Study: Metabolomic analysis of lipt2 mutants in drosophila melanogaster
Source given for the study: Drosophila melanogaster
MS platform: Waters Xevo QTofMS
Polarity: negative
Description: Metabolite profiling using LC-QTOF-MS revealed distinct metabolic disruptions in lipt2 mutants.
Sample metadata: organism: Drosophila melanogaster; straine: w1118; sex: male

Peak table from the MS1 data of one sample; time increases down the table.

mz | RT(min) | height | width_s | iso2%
866.463 | 16.32 | 1.3e1 | 12 | -
841.402 | 16.32 | 8.6e0 | 5 | -
61.990 | 16.32 | 8.1e0 | 6 | -
619.454 | 16.32 | 7.7e0 | 4 | -
892.557 | 16.33 | 2.6e1 | 5 | -
220.082 | 16.33 | 2.2e1 | 6 | -
583.438 | 16.33 | 1.7e1 | 4 | -
867.461 | 16.33 | 1.2e1 | 4 | -
481.336 | 16.34 | 1.4e1 | 5 | -
909.689 | 16.34 | 1.1e1 | 6 | -
132.945 | 16.35 | 3.1e1 | 10 | -
598.476 | 16.35 | 1.2e1 | 6 | -
637.518 | 16.35 | 8.9e0 | 11 | -
200.179 | 16.35 | 5.1e0 | 6 | -
893.569 | 16.37 | 1.7e1 | 5 | -
391.292 | 16.37 | 1.2e1 | 5 | -
947.600 | 16.37 | 1.2e1 | 6 | -
806.624 | 16.37 | 1.2e1 | 10 | -
662.415 | 16.37 | 8.7e0 | 8 | -
74.941 | 16.37 | 6.1e0 | 5 | -
102.938 | 16.38 | 2.4e1 | 8 | -
519.354 | 16.38 | 1.9e1 | 5 | -
491.357 | 16.38 | 1.8e1 | 6 | -
573.423 | 16.38 | 1.7e1 | 7 | -
522.314 | 16.38 | 1.2e1 | 6 | -
589.283 | 16.38 | 8.1e0 | 6 | -
660.439 | 16.39 | 2.2e1 | 4 | -
506.346 | 16.39 | 1.4e1 | 6 | -
115.002 | 16.39 | 1.4e1 | 8 | -
164.026 | 16.39 | 1.4e1 | 6 | -
115.920 | 16.39 | 9.1e0 | 6 | -
496.305 | 16.40 | 2.7e1 | 6 | -
728.552 | 16.40 | 1.6e1 | 5 | -
987.631 | 16.40 | 1.2e1 | 6 | -
87.008 | 16.40 | 1.1e1 | 10 | -
778.571 | 16.40 | 3.4e0 | 6 | -
755.544 | 16.41 | 2.7e1 | 20 | -
171.943 | 16.41 | 9.1e0 | 6 | -
977.629 | 16.41 | 5.4e0 | 8 | -
220.083 | 16.42 | 1.8e1 | 10 | -
563.412 | 16.42 | 6.1e0 | 6 | -
150.891 | 16.42 | 4.9e0 | 9 | -
219.048 | 16.44 | 1.3e1 | 5 | -
925.433 | 16.44 | 1.1e1 | 13 | -
105.021 | 16.44 | 8.7e0 | 11 | -
179.057 | 16.44 | 6.1e0 | 5 | -
231.868 | 16.46 | 3.1e1 | 9 | -
91.005 | 16.46 | 2.1e1 | 8 | -
228.879 | 16.46 | 1.3e1 | 8 | -
102.934 | 16.47 | 2.4e1 | 11 | -
228.872 | 16.47 | 1.4e1 | 7 | -
61.991 | 16.47 | 9.1e0 | 13 | -
128.034 | 16.48 | 1.1e1 | 19 | -
262.895 | 16.48 | 7.1e0 | 8 | -
987.669 | 16.49 | 1.6e1 | 10 | -
822.612 | 16.49 | 1.0e1 | 8 | -
141.014 | 16.51 | 2.9e1 | 13 | -
505.345 | 16.51 | 1.5e1 | 11 | -
121.029 | 16.51 | 6.6e0 | 15 | -
92.929 | 16.52 | 1.3e1 | 26 | -
269.250 | 16.52 | 1.0e1 | 11 | -
227.204 | 16.53 | 1.7e1 | 6 | -
805.619 | 16.53 | 1.7e1 | 7 | -
865.459 | 16.53 | 1.6e1 | 5 | -
893.577 | 16.54 | 1.8e1 | 8 | -
157.088 | 16.54 | 7.5e0 | 4 | -
142.978 | 16.54 | 5.1e0 | 5 | -
506.333 | 16.54 | 4.8e0 | 7 | -
606.446 | 16.55 | 1.0e1 | 4 | -
910.692 | 16.55 | 9.6e0 | 8 | -
850.517 | 16.56 | 1.8e1 | 4 | -
171.947 | 16.56 | 1.3e1 | 6 | -
164.026 | 16.56 | 1.1e1 | 6 | -
868.470 | 16.56 | 8.8e0 | 5 | -
866.477 | 16.56 | 8.6e0 | 5 | -
728.547 | 16.56 | 7.0e0 | 5 | -
461.342 | 16.56 | 5.1e0 | 8 | -
820.674 | 16.58 | 5.7e0 | 9 | -
867.482 | 16.59 | 1.1e1 | 4 | -
866.465 | 16.59 | 1.1e1 | 8 | -
87.044 | 16.59 | 5.1e0 | 7 | -
893.562 | 16.60 | 2.3e1 | 6 | -
900.582 | 16.60 | 1.6e1 | 6 | -
90.027 | 16.60 | 1.0e1 | 2 | -
607.463 | 16.60 | 7.9e0 | 4 | -
99.008 | 16.60 | 6.5e0 | 13 | -
873.568 | 16.60 | 4.9e0 | 6 | -
788.470 | 16.61 | 7.5e0 | 6 | -
135.897 | 16.62 | 1.9e1 | 12 | -
909.701 | 16.62 | 1.1e1 | 7 | -
91.004 | 16.63 | 2.3e1 | 9 | -
227.200 | 16.63 | 1.9e1 | 8 | -
132.870 | 16.63 | 1.9e1 | 8 | -
153.868 | 16.63 | 1.5e1 | 8 | -
748.431 | 16.63 | 1.2e1 | 6 | -
482.330 | 16.63 | 7.1e0 | 6 | -
110.981 | 16.63 | 4.1e0 | 6 | -
735.459 | 16.65 | 2.4e1 | 15 | -
787.482 | 16.65 | 1.6e1 | 15 | -
877.673 | 16.65 | 1.1e1 | 6 | -
946.603 | 16.65 | 9.9e0 | 4 | -
605.460 | 16.66 | 2.1e1 | 8 | -
595.432 | 16.66 | 1.2e1 | 4 | -
90.030 | 16.66 | 1.1e1 | 4 | -
202.088 | 16.66 | 1.1e1 | 7 | -
220.087 | 16.67 | 1.9e1 | 9 | -
789.487 | 16.67 | 9.6e0 | 5 | -
61.993 | 16.67 | 9.6e0 | 3 | -
842.404 | 16.67 | 8.5e0 | 7 | -
94.928 | 16.67 | 8.1e0 | 11 | -
905.582 | 16.67 | 4.3e0 | 7 | -
231.868 | 16.68 | 3.0e1 | 11 | -
277.212 | 16.68 | 1.6e1 | 3 | -
133.015 | 16.68 | 1.1e1 | 5 | -
132.946 | 16.69 | 2.5e1 | 12 | -
987.647 | 16.69 | 1.3e1 | 6 | -
851.533 | 16.69 | 1.2e1 | 5 | -
894.579 | 16.69 | 7.4e0 | 6 | -
367.350 | 16.69 | 6.3e0 | 4 | -
164.022 | 16.70 | 1.6e1 | 9 | -
132.943 | 16.72 | 2.5e1 | 23 | -
161.915 | 16.72 | 2.3e1 | 26 | -
296.078 | 16.72 | 1.5e1 | 7 | -
841.414 | 16.72 | 1.2e1 | 5 | -
200.178 | 16.72 | 8.1e0 | 8 | -
231.873 | 16.73 | 2.2e1 | 4 | -
746.453 | 16.73 | 1.5e1 | 5 | -
893.576 | 16.74 | 2.2e1 | 6 | -
83.023 | 16.74 | 5.1e0 | 6 | -
528.452 | 16.75 | 1.6e1 | 3 | -
738.470 | 16.75 | 1.1e1 | 5 | -
759.436 | 16.75 | 8.9e0 | 3 | -
760.634 | 16.75 | 4.6e0 | 6 | -
591.280 | 16.76 | 2.7e1 | 6 | -
747.429 | 16.76 | 1.4e1 | 9 | -
391.302 | 16.76 | 1.2e1 | 6 | -
927.426 | 16.76 | 1.1e1 | 4 | -
197.003 | 16.76 | 9.1e0 | 6 | -
884.439 | 16.77 | 9.1e0 | 5 | -
910.683 | 16.77 | 8.7e0 | 7 | -
745.445 | 16.79 | 2.8e1 | 14 | -
787.472 | 16.79 | 1.6e1 | 4 | -
228.879 | 16.79 | 1.2e1 | 4 | -
308.232 | 16.79 | 1.1e1 | 11 | -
607.441 | 16.79 | 5.1e0 | 6 | -
367.363 | 16.80 | 1.6e1 | 8 | -
181.074 | 16.80 | 1.3e1 | 15 | -
889.596 | 16.80 | 8.2e0 | 6 | -
600.535 | 16.80 | 6.1e0 | 5 | -
110.977 | 16.80 | 5.1e0 | 6 | -
221.091 | 16.80 | 4.1e0 | 6 | -
256.240 | 16.81 | 3.1e1 | 13 | -
735.457 | 16.81 | 3.0e1 | 5 | -
849.524 | 16.81 | 2.7e1 | 5 | -
754.554 | 16.81 | 2.2e1 | 7 | -
841.394 | 16.81 | 1.0e1 | 6 | -
437.113 | 16.81 | 9.1e0 | 10 | -
748.439 | 16.81 | 8.9e0 | 5 | -
774.499 | 16.81 | 7.1e0 | 4 | -
141.018 | 16.82 | 3.2e1 | 25 | -
282.253 | 16.82 | 1.4e1 | 7 | -
491.359 | 16.82 | 1.2e1 | 7 | -
789.479 | 16.82 | 9.9e0 | 6 | -
155.866 | 16.82 | 9.1e0 | 8 | -
675.404 | 16.82 | 8.1e0 | 6 | -
232.869 | 16.83 | 1.3e1 | 7 | -
763.563 | 16.83 | 1.1e1 | 6 | -
323.227 | 16.83 | 9.1e0 | 5 | -
493.362 | 16.83 | 8.1e0 | 9 | -
495.311 | 16.84 | 2.3e1 | 7 | -
91.003 | 16.84 | 2.2e1 | 5 | -
137.034 | 16.84 | 1.9e1 | 6 | -
806.618 | 16.84 | 9.5e0 | 6 | -
87.010 | 16.84 | 8.1e0 | 11 | -
769.381 | 16.84 | 6.1e0 | 9 | -
101.058 | 16.86 | 8.1e0 | 9 | -
481.357 | 16.86 | 7.1e0 | 6 | -
605.452 | 16.87 | 1.8e1 | 6 | -
787.488 | 16.87 | 1.5e1 | 6 | -
883.438 | 16.87 | 1.4e1 | 3 | -
841.415 | 16.87 | 1.2e1 | 10 | -
662.435 | 16.87 | 6.1e0 | 6 | -
280.243 | 16.88 | 1.4e1 | 8 | -
108.903 | 16.88 | 9.1e0 | 4 | -
661.468 | 16.89 | 2.7e1 | 6 | -
90.027 | 16.89 | 1.3e1 | 14 | -
866.470 | 16.89 | 8.6e0 | 10 | -
296.075 | 16.90 | 1.2e1 | 6 | -
171.943 | 16.90 | 1.0e1 | 8 | -
945.629 | 16.90 | 9.4e0 | 8 | -
143.032 | 16.90 | 8.0e0 | 7 | -
285.278 | 16.90 | 5.7e0 | 5 | -
112.041 | 16.90 | 4.1e0 | 6 | -
900.595 | 16.91 | 2.1e1 | 6 | -
367.360 | 16.91 | 1.9e1 | 6 | -
153.871 | 16.91 | 1.8e1 | 18 | -
133.017 | 16.91 | 1.7e1 | 6 | -
902.594 | 16.91 | 1.6e1 | 6 | -
277.217 | 16.91 | 1.2e1 | 16 | -
135.894 | 16.91 | 1.1e1 | 8 | -
